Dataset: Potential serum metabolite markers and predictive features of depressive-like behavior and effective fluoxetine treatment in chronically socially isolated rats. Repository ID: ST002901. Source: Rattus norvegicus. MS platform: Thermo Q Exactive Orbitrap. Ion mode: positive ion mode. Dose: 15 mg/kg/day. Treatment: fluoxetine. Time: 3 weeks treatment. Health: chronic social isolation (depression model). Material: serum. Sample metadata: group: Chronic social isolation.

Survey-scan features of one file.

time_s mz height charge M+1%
6 105.1101 1.7e5 - -
6 88.1118 1.5e5 - -
17 105.0421 3.2e5 - -
17 67.0417 1.3e5 - -
21 82.0482 2.0e5 - -
24 146.9800 7.4e5 - -
28 83.0758 2.1e4 - -
31 116.0704 7.1e5 - -
31 72.0808 1.7e5 - -
35 370.3670 1.3e5 1 37
35 343.3391 5.7e4 - -
35 60.0809 2.8e4 - -
52 706.6104 1.4e6 1 49
52 896.7674 3.3e5 1 52
52 599.5018 2.3e5 - -
56 319.2257 9.5e5 - -
56 585.2686 9.3e5 - -
56 117.0696 9.1e5 - -
56 317.2101 9.0e5 - -
56 131.0853 7.9e5 - -
56 119.0853 7.9e5 - -
56 335.2205 7.2e5 1 23
56 872.7666 6.9e5 1 62
56 152.0702 6.7e5 - -
56 315.1945 6.6e5 - -
56 83.0626 5.9e5 - -
56 147.1165 5.6e5 - -
56 175.1477 5.2e5 - -
56 165.0906 5.1e5 - -
56 333.2049 5.0e5 - -
56 233.1529 4.7e5 - -
56 161.1320 4.7e5 - -
56 115.0540 4.6e5 - -
56 343.2258 4.6e5 - -
56 279.2310 4.5e5 - -
56 105.0697 4.5e5 - -
56 299.1995 4.3e5 - -
56 351.2154 4.3e5 - -
56 128.0617 4.0e5 - -
56 133.1009 3.9e5 - -
56 135.1165 3.8e5 - -
56 121.1009 3.8e5 - -
56 149.1321 3.6e5 - -
56 295.2258 3.5e5 - -
56 145.1008 3.5e5 - -
56 161.0957 3.2e5 - -
56 149.0958 3.1e5 - -
56 143.0852 3.0e5 - -
56 109.1010 3.0e5 - -
56 123.1165 2.8e5 - -
56 898.7816 2.4e5 1 60
56 132.0805 2.4e5 - -
56 141.0695 2.4e5 - -
56 151.0750 2.2e5 - -
56 219.1373 2.2e5 - -
56 846.7503 1.7e5 - -
56 179.1062 1.6e5 - -
56 137.0958 1.6e5 - -
56 391.3394 8.5e4 - -
56 223.1324 8.1e4 - -
59 183.1011 1.2e6 - -
59 169.0854 1.2e6 - -
59 512.4140 9.7e5 - -
59 181.0789 6.5e5 - -
59 235.1685 4.2e5 - -
59 337.2363 3.5e5 - -
59 123.0801 3.2e5 - -
59 171.1486 2.9e5 - -
59 197.1167 2.8e5 - -
59 151.1114 1.8e5 - -
59 225.1478 1.4e5 - -
59 195.1012 1.3e5 - -
59 171.1374 1.3e5 - -
59 111.0802 1.2e5 - -
59 200.1640 1.2e5 - -
59 139.0750 1.2e5 - -
59 209.1166 1.0e5 - -
59 167.1062 9.6e4 - -
59 328.3200 9.0e4 - -
59 236.1638 8.3e4 - -
62 344.2269 1.4e6 - -
62 114.0910 1.4e6 - -
62 84.0572 1.0e6 - -
62 83.0629 9.6e5 - -
62 237.1048 9.1e5 - -
62 99.0802 7.6e5 - -
62 874.7815 5.9e5 1 59
62 177.0905 5.5e5 - -
62 627.5327 4.6e5 - -
62 226.1431 4.3e5 - -
62 83.0638 3.7e5 - -
62 102.0659 3.4e5 - -
62 64.0158 2.9e5 - -
62 170.1170 2.8e5 - -
62 219.1007 2.7e5 - -
62 67.0416 2.7e5 - -
62 228.1587 2.3e5 - -
62 128.0702 2.3e5 - -
62 848.7654 2.1e5 1 59
62 219.1737 2.1e5 - -
62 194.1172 2.0e5 - -
62 284.3301 1.9e5 - -
62 101.0707 1.8e5 - -
62 128.1066 1.8e5 - -
62 237.1841 1.7e5 - -
62 83.0493 1.6e5 - -
62 166.0858 1.6e5 - -
62 180.1014 1.4e5 - -
62 251.1844 1.3e5 - -
62 196.1325 1.3e5 - -
66 202.0856 1.6e6 - -
66 240.0778 1.2e6 - -
66 151.0961 9.7e5 - -
66 342.3353 6.8e5 - -
66 168.1225 5.5e5 - -
66 130.0859 4.5e5 - -
66 366.3353 4.1e5 - -
66 208.1326 3.3e5 - -
66 390.3351 2.4e5 - -
66 368.3510 1.4e5 - -
66 137.0705 1.4e5 - -
66 206.1169 1.2e5 - -
66 250.1793 1.2e5 - -
69 223.1686 1.4e6 - -
69 222.0675 8.5e5 - -
69 169.1331 2.9e5 - -
69 207.0380 1.3e5 - -
73 136.0212 2.7e4 - -
76 386.1351 4.6e5 - -
76 301.2151 4.4e5 - -
76 111.0550 3.4e5 - -
76 203.0697 1.9e5 - -
76 151.0862 1.9e5 - -
76 158.0960 1.4e5 - -
76 100.0391 4.5e4 - -
79 357.2045 6.0e4 - -
79 71.0127 2.1e4 - -
83 166.0858 1.3e6 - -
83 196.0963 9.9e5 - -
83 223.0513 9.8e5 1 10
83 154.0494 5.6e5 - -
83 205.0409 4.3e5 - -
83 252.1584 3.9e5 - -
83 200.1275 3.6e5 - -
83 106.0648 3.5e5 - -
83 155.0698 3.3e5 - -
83 214.1431 2.8e5 - -
83 270.1688 2.7e5 - -
83 168.1014 2.7e5 - -
83 120.0805 2.7e5 - -
83 161.0705 2.6e5 - -
83 202.1431 2.5e5 - -
83 227.1383 2.5e5 - -
83 208.0962 1.9e5 - -
83 254.1377 1.8e5 - -
83 228.1224 1.7e5 - -
83 235.1684 1.6e5 - -
83 154.0858 1.6e5 - -
83 267.1699 1.6e5 - -
83 251.0841 1.5e5 - -
83 242.1377 1.5e5 - -
83 224.1274 1.4e5 - -
83 117.0695 1.4e5 - -
83 170.0629 1.4e5 - -
83 222.1121 1.3e5 - -
83 155.1175 1.3e5 - -
83 226.1067 1.2e5 - -
83 238.0622 9.6e4 - -
83 264.1585 9.2e4 - -
83 272.1481 8.0e4 - -
83 198.0756 7.5e4 - -
83 164.1066 7.4e4 - -
83 286.1638 7.3e4 - -
83 221.1529 4.7e4 - -
86 151.0962 1.1e6 - -
86 140.1067 9.1e5 - -
86 130.0648 7.4e5 - -
86 212.1487 7.2e5 - -
86 239.1385 6.1e5 - -
86 168.1226 6.0e5 - -
86 277.0455 4.3e5 - -
86 158.1172 2.2e5 - -
86 563.2634 1.8e5 - -
86 188.1276 1.1e5 - -
86 133.0856 9.5e4 - -
86 89.0594 8.3e4 - -
90 144.9818 1.6e6 - -
90 297.1436 5.9e5 - -
90 226.1431 4.9e5 - -
90 251.1846 1.1e5 - -
90 300.1796 7.1e4 - -
93 60.0445 1.3e6 - -
93 344.2266 1.3e6 - -
93 158.0808 1.1e6 - -
93 146.0808 6.2e5 - -
93 186.1120 6.1e5 - -
93 160.0965 4.6e5 - -
93 143.0812 4.2e5 - -
93 212.1275 3.8e5 - -
93 119.0602 3.6e5 - -
